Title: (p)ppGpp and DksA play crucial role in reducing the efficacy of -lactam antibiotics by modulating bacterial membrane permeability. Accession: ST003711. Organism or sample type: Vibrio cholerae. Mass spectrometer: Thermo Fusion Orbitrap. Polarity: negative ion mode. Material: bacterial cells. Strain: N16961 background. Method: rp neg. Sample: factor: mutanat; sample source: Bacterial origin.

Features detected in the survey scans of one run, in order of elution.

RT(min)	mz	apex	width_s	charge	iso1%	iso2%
10.42	561.0172	5.6e3	9	-	-	-
10.45	321.1530	1.3e4	21	-	-	-
10.45	297.2129	8.2e3	11	-	-	-
10.45	396.9909	6.9e3	16	-	-	-
10.45	337.2057	6.6e3	20	-	-	-
10.48	465.0178	9.4e3	94	-	-	-
10.48	319.0387	8.0e3	28	-	-	-
10.48	371.2440	7.8e3	21	-	-	-
10.48	379.0005	7.5e3	32	-	-	-
10.48	814.4339	7.4e3	21	-	-	-
10.48	274.9962	7.2e3	48	-	-	-
10.48	137.0355	6.3e3	39	-	-	-
10.48	707.0139	6.2e3	12	-	-	-
10.48	439.0013	6.0e3	11	-	-	-
10.48	349.0293	5.8e3	28	-	-	-
10.51	377.2731	2.0e4	71	-	-	-
10.51	749.5251	1.1e4	28	-	-	-
10.51	433.0116	8.4e3	90	-	-	-
10.51	529.0109	8.2e3	27	-	-	-
10.51	317.0029	8.0e3	51	-	-	-
10.51	769.0107	7.8e3	11	-	-	-
10.51	389.0052	7.0e3	11	-	-	-
10.51	713.0228	6.8e3	12	-	-	-
10.51	481.0293	6.5e3	16	-	-	-
10.51	178.9936	6.2e3	14	-	-	-
10.51	127.0147	5.8e3	39	-	-	-
10.51	730.9939	5.7e3	14	-	-	-
10.51	346.9942	5.6e3	20	-	-	-
10.51	92.0076	5.3e3	34	-	-	-
10.51	615.0450	5.2e3	14	-	-	-
10.54	455.2418	3.0e4	7	-	-	-
10.54	676.4928	2.8e4	18	1	47	-
10.54	511.3043	2.8e4	11	-	-	-
10.54	313.2385	2.5e4	7	-	-	-
10.54	660.4605	2.1e4	27	1	53	-
10.54	519.2533	1.3e4	9	-	-	-
10.54	844.4665	1.0e4	25	-	-	-
10.54	746.4545	9.5e3	28	-	-	-
10.54	449.0231	7.6e3	21	-	-	-
10.54	205.0094	7.3e3	20	-	-	-
